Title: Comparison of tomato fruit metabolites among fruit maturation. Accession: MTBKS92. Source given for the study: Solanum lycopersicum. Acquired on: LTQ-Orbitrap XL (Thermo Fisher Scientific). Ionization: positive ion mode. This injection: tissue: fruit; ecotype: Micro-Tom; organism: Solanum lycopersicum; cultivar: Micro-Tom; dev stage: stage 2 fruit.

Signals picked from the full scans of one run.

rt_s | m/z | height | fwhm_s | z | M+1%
1251 | 414.337 | 8.2e4 | 10 | - | -
1252 | 576.389 | 2.9e5 | 13 | 1 | 40
1252 | 852.868 | 1.8e5 | 11 | 2 | 94
1252 | 578.405 | 1.7e5 | 14 | 1 | 23
1252 | 865.044 | 1.7e5 | 18 | - | -
1252 | 644.349 | 1.3e5 | 21 | 2 | 67
1252 | 856.396 | 1.2e5 | 11 | - | -
1252 | 273.076 | 1.1e5 | 15 | - | -
1252 | 199.162 | 1.1e5 | 14 | - | -
1252 | 525.285 | 1.1e5 | 8 | 1 | 50
1252 | 644.268 | 1.1e5 | 10 | 2 | 62
1252 | 644.368 | 1.0e5 | 20 | 2 | 62
1252 | 189.741 | 9.2e4 | 13 | - | -
1252 | 189.735 | 8.8e4 | 18 | - | -
1252 | 814.386 | 8.4e4 | 17 | - | -
1252 | 577.743 | 8.0e4 | 14 | - | -
1252 | 189.767 | 5.9e4 | 18 | - | -
1252 | 271.081 | 5.2e4 | 27 | - | -
1252 | 111.044 | 5.0e4 | 189 | - | -
1252 | 581.236 | 4.8e4 | 14 | - | -
1252 | 189.775 | 4.5e4 | 20 | - | -
1252 | 593.387 | 4.1e4 | 17 | - | -
1252 | 1442.987 | 4.1e4 | 8 | 3 | 209
1252 | 295.117 | 3.9e4 | 17 | - | -
1254 | 436.856 | 3.5e5 | 24 | - | -
1254 | 663.267 | 2.9e5 | 21 | - | -
1254 | 916.490 | 2.5e5 | 11 | 1 | 43
1254 | 658.291 | 2.4e5 | 27 | - | -
1254 | 442.180 | 2.3e5 | 27 | 3 | 84
1254 | 1034.554 | 1.9e5 | 11 | 1 | 58
1254 | 853.871 | 1.1e5 | 11 | - | -
1254 | 199.165 | 9.0e4 | 21 | - | -
1254 | 459.756 | 8.0e4 | 18 | 2 | 51
1254 | 641.550 | 7.6e4 | 17 | - | -
1254 | 861.381 | 6.0e4 | 8 | 2 | 89
1254 | 524.278 | 5.2e4 | 14 | - | -
1254 | 577.713 | 5.1e4 | 7 | - | -
1254 | 536.297 | 4.9e4 | 10 | - | -
1254 | 1443.986 | 4.3e4 | 8 | - | -
1255 | 525.778 | 1.7e5 | 14 | 2 | 56
